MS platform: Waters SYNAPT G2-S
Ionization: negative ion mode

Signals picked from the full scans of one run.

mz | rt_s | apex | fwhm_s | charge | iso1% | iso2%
278.9142 | 34 | 7.9e5 | 8 | - | - | -
304.9086 | 36 | 8.0e5 | 6 | - | - | -
272.9578 | 38 | 2.8e7 | 8 | 1 | 30 | 33
251.0510 | 42 | 2.9e6 | 9 | 1 | 10 | -
195.0502 | 45 | 2.3e7 | 9 | - | - | -
124.0070 | 45 | 3.8e6 | 9 | - | - | -
165.0399 | 45 | 3.4e6 | 9 | - | - | -
135.0295 | 45 | 1.9e6 | 9 | - | - | -
177.0395 | 45 | 1.5e6 | 9 | - | - | -
124.9912 | 45 | 1.4e6 | 11 | - | - | -
149.0449 | 45 | 6.8e5 | 9 | - | - | -
175.0241 | 47 | 5.5e6 | 13 | 1 | 6 | -
439.0818 | 47 | 3.4e6 | 11 | - | - | -
166.0176 | 47 | 3.2e6 | 11 | - | - | -
377.0833 | 47 | 2.4e6 | 7 | - | - | -
341.1072 | 47 | 1.3e6 | 9 | - | - | -
115.0029 | 47 | 6.7e5 | 10 | - | - | -
355.0855 | 47 | 6.4e5 | 11 | - | - | -
111.0087 | 49 | 1.7e7 | 10 | 1 | 5 | -
173.0085 | 49 | 5.2e6 | 21 | 1 | 7 | -
187.0717 | 49 | 3.3e6 | 8 | - | - | -
258.0243 | 49 | 2.0e6 | 8 | - | - | -
271.9895 | 49 | 9.6e5 | 10 | - | - | -
130.9982 | 49 | 8.4e5 | 8 | - | - | -
154.9990 | 49 | 6.7e5 | 10 | - | - | -
191.0189 | 51 | 1.1e8 | 8 | 1 | 6 | -
147.0295 | 51 | 4.0e6 | 8 | 1 | 5 | -
129.0189 | 51 | 3.6e6 | 21 | 1 | 5 | -
196.0279 | 51 | 1.7e6 | 6 | - | - | -
467.0885 | 51 | 1.3e6 | 6 | 1 | 21 | -
224.0214 | 51 | 9.1e5 | 10 | - | - | -
243.0601 | 51 | 8.2e5 | 10 | - | - | -
420.9991 | 51 | 7.3e5 | 8 | - | - | -
254.9801 | 53 | 1.1e7 | 8 | 1 | 8 | 6
245.0288 | 53 | 4.4e6 | 8 | - | - | -
167.0196 | 53 | 4.3e6 | 8 | - | - | -
213.0062 | 53 | 1.0e6 | 19 | - | - | -
424.0459 | 53 | 6.7e5 | 8 | - | - | -
351.0545 | 55 | 6.4e6 | 14 | 1 | 13 | -
173.9865 | 55 | 5.3e6 | 6 | - | - | -
178.0173 | 59 | 8.1e6 | 8 | - | - | -
180.0306 | 59 | 1.6e6 | 8 | - | - | -
265.1176 | 63 | 6.1e5 | 9 | - | - | -
260.0226 | 66 | 1.6e6 | 11 | - | - | -
249.0061 | 68 | 2.1e6 | 11 | 1 | 8 | 6
236.9696 | 68 | 7.5e5 | 9 | - | - | -
303.0282 | 70 | 8.6e5 | 10 | - | - | -
328.0434 | 72 | 2.6e6 | 6 | - | - | -
222.0068 | 72 | 2.3e6 | 14 | 1 | 10 | 7
324.0712 | 72 | 2.2e6 | 8 | 1 | 16 | 4
173.9864 | 72 | 1.3e6 | 8 | - | - | -
272.9908 | 74 | 2.0e6 | 23 | - | - | -
188.9856 | 76 | 1.6e6 | 15 | - | - | -
192.9829 | 76 | 1.1e6 | 6 | - | - | -
204.9802 | 78 | 2.4e6 | 8 | - | - | -
279.9943 | 78 | 1.8e6 | 6 | 1 | 13 | -
305.0434 | 78 | 1.4e6 | 10 | 1 | 14 | -
182.0449 | 80 | 1.9e6 | 6 | - | - | -
271.9889 | 80 | 1.4e6 | 11 | - | - | -
187.0237 | 80 | 1.3e6 | 8 | - | - | -
125.0237 | 80 | 8.5e5 | 8 | - | - | -
160.9908 | 82 | 5.9e6 | 7 | 1 | 6 | -
254.9809 | 82 | 1.3e6 | 21 | - | - | -
192.0305 | 84 | 2.1e6 | 7 | 1 | 18 | -
261.0415 | 84 | 8.8e5 | 9 | 1 | 17 | -
263.0220 | 87 | 8.5e6 | 9 | 1 | 10 | 6
228.0169 | 87 | 1.4e6 | 11 | - | - | -
232.8833 | 87 | 7.3e5 | 52 | - | - | -
216.9090 | 89 | 1.4e6 | 65 | - | - | -
381.0336 | 93 | 9.8e6 | 8 | 1 | 12 | 7
283.0670 | 93 | 3.5e6 | 8 | 1 | 11 | -
194.0483 | 93 | 3.0e6 | 8 | - | - | -
287.0866 | 93 | 1.4e6 | 10 | 1 | 14 | -
428.0412 | 95 | 1.5e6 | 14 | 1 | 18 | 13
160.0066 | 95 | 1.5e6 | 8 | - | - | -
277.0024 | 97 | 4.9e6 | 10 | - | - | -
204.9805 | 97 | 2.2e6 | 8 | 1 | 8 | -
268.0478 | 97 | 9.5e5 | 8 | - | - | -
147.0656 | 97 | 7.0e5 | 8 | - | - | -
325.1052 | 99 | 3.3e6 | 8 | 1 | 12 | -
239.0210 | 99 | 1.1e6 | 8 | - | - | -
277.0433 | 99 | 6.3e5 | 12 | - | - | -
258.9905 | 101 | 8.2e6 | 13 | 1 | 10 | -
218.9960 | 101 | 3.0e6 | 15 | - | - | -
215.1026 | 101 | 1.5e6 | 11 | - | - | -
446.0533 | 101 | 8.0e5 | 8 | 1 | 21 | -
335.0892 | 103 | 3.0e6 | 9 | 1 | 14 | 7
194.9783 | 103 | 1.1e6 | 11 | - | - | -
249.0057 | 103 | 9.7e5 | 9 | - | - | -
218.0114 | 103 | 8.0e5 | 9 | - | - | -
280.9410 | 105 | 7.6e5 | 9 | - | - | -
160.9908 | 108 | 8.8e7 | 9 | 1 | 6 | 5
428.0956 | 116 | 7.9e6 | 8 | 1 | 15 | 8
330.1292 | 116 | 4.6e6 | 10 | 1 | 14 | 2
246.9909 | 116 | 1.3e6 | 8 | - | - | -
203.0010 | 120 | 4.1e6 | 8 | 1 | 8 | -
227.9959 | 122 | 4.0e6 | 8 | 1 | 11 | -
144.0662 | 124 | 1.5e6 | 11 | 1 | 7 | -
291.0153 | 129 | 1.7e6 | 9 | 1 | 12 | -
310.9884 | 129 | 1.5e6 | 11 | 1 | 8 | -
